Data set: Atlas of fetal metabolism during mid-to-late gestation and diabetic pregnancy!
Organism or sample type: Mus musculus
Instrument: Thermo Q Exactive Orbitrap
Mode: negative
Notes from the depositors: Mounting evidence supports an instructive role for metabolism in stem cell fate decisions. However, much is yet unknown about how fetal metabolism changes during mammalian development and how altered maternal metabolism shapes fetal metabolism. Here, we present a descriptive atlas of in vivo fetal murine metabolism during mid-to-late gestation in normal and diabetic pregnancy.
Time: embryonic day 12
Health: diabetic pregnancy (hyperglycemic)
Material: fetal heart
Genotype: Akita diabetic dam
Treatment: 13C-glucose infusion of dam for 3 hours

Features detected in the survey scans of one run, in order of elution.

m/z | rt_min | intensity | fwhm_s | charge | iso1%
311.113 | 25.13 | 8.5e3 | 35 | - | -
194.081 | 25.19 | 9.2e3 | 77 | - | -
439.115 | 25.19 | 8.6e3 | 18 | - | -
182.938 | 25.25 | 8.5e4 | 25 | - | -
166.047 | 25.31 | 2.6e4 | 159 | - | -
196.096 | 25.31 | 8.9e3 | 256 | - | -
238.121 | 25.31 | 8.8e3 | 28 | - | -
182.991 | 25.36 | 8.8e4 | 74 | - | -
166.077 | 25.36 | 3.3e4 | 49 | - | -
184.097 | 25.36 | 1.0e4 | 39 | - | -
116.906 | 25.36 | 9.1e3 | 83 | - | -
184.987 | 25.43 | 3.4e4 | 70 | - | -
343.062 | 25.43 | 1.1e4 | 143 | - | -
181.086 | 25.43 | 1.0e4 | 153 | - | -
166.046 | 25.48 | 2.6e4 | 101 | - | -
420.168 | 25.48 | 1.0e4 | 154 | - | -
182.896 | 25.54 | 5.2e4 | 46 | - | -
166.078 | 25.54 | 2.3e4 | 11 | - | -
201.112 | 25.54 | 8.5e3 | 98 | - | -
167.052 | 25.60 | 2.4e4 | 25 | - | -
139.075 | 25.60 | 9.2e3 | 31 | - | -
182.939 | 25.72 | 4.4e4 | 28 | - | -
77.013 | 25.72 | 2.0e4 | 135 | - | -
184.926 | 25.72 | 1.1e4 | 160 | - | -
275.092 | 25.72 | 1.1e4 | 91 | - | -
166.031 | 25.77 | 3.3e4 | 17 | - | -
184.952 | 25.83 | 2.7e4 | 101 | - | -
167.050 | 25.83 | 9.2e3 | 42 | - | -
106.040 | 25.89 | 5.4e4 | 21 | - | -
183.030 | 25.89 | 5.2e4 | 41 | - | -
182.987 | 25.95 | 9.4e4 | 66 | - | -
167.052 | 25.95 | 2.6e4 | 35 | - | -
371.974 | 25.95 | 1.1e4 | 88 | - | -
410.041 | 25.95 | 1.0e4 | 48 | - | -
169.073 | 25.95 | 8.8e3 | 167 | - | -
77.013 | 26.00 | 2.0e4 | 41 | - | -
183.027 | 26.06 | 3.7e4 | 21 | - | -
252.134 | 26.06 | 8.8e3 | 38 | - | -
166.065 | 26.11 | 1.8e4 | 28 | - | -
267.108 | 26.11 | 1.0e4 | 122 | - | -
180.102 | 26.24 | 9.7e3 | 143 | - | -
260.928 | 26.29 | 9.2e3 | 28 | - | -
357.093 | 26.35 | 8.8e3 | 35 | - | -
184.977 | 26.41 | 1.1e4 | 181 | - | -
225.076 | 26.41 | 8.6e3 | 154 | - | -
167.052 | 26.47 | 2.5e4 | 21 | - | -
184.951 | 26.52 | 2.6e4 | 45 | - | -
182.930 | 26.64 | 4.1e4 | 56 | - | -
183.003 | 26.70 | 1.1e4 | 45 | - | -
166.110 | 26.75 | 2.0e4 | 42 | - | -
166.065 | 26.81 | 2.0e4 | 65 | - | -
166.075 | 26.87 | 3.7e4 | 66 | - | -
183.000 | 26.93 | 1.3e4 | 45 | - | -
183.028 | 26.99 | 6.4e4 | 41 | - | -
154.049 | 26.99 | 8.6e3 | 59 | - | -
146.925 | 27.21 | 2.4e4 | 17 | - | -
182.896 | 27.27 | 5.8e4 | 17 | - | -
184.927 | 27.62 | 1.2e4 | 45 | - | -
182.930 | 27.67 | 3.9e4 | 24 | - | -
